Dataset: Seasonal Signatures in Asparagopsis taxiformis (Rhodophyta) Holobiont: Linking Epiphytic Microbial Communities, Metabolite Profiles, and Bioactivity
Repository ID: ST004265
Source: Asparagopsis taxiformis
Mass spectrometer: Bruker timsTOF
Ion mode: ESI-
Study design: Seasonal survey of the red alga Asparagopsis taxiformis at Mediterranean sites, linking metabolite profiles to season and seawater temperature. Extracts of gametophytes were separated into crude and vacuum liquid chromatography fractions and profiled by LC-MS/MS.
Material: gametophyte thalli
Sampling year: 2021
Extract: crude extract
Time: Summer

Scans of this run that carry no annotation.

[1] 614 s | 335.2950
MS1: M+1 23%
# mz	INTENSITY
335.2950	100

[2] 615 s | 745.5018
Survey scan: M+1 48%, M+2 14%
# mz	INTENSITY
745.4983	100
743.5038	8
743.4853	7
281.2473	9
279.2326	9
269.2496	8
269.2407	10
255.2340	12
172.9107	8
126.9049	70

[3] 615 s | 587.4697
# mz	INTENSITY
587.4716	100
534.3484	45
533.3527	92
283.2642	19
256.2343	45
255.2330	89
241.2150	43
126.9055	48
112.9863	52

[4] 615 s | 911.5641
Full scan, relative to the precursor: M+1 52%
# mz	INTENSITY
911.5663	100
909.4609	17
269.2471	19
126.9045	98

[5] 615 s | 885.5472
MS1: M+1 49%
# mz	INTENSITY
885.5468	100
126.9034	100

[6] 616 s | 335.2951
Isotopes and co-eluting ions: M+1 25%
# mz	INTENSITY
335.2949	100
335.2637	3

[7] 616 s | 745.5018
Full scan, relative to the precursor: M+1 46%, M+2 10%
# mz	INTENSITY
745.4990	100
340.3174	5
274.0711	5
255.2307	7
225.0243	5
126.9047	51
103.0007	5

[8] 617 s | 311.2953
# mz	INTENSITY
311.2950	100
310.2826	60

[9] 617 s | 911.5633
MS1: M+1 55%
# mz	INTENSITY
911.5673	100
126.9040	91

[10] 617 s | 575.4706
# mz	INTENSITY
575.4727	100
255.2325	7
242.2193	11
241.2175	19
227.2020	8
126.9037	8

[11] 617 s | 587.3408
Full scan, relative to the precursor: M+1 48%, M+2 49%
# mz	INTENSITY
534.3520	18
533.3540	60
347.2241	12
255.2337	100
241.2170	12
161.1008	13
126.9057	18
112.9850	58

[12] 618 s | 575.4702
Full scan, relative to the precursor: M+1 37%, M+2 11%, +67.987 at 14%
# mz	INTENSITY
575.4707	100
379.3553	11
335.2961	6
252.7533	6
242.2215	5
241.2173	9
227.2195	5
227.2017	7
126.9058	6
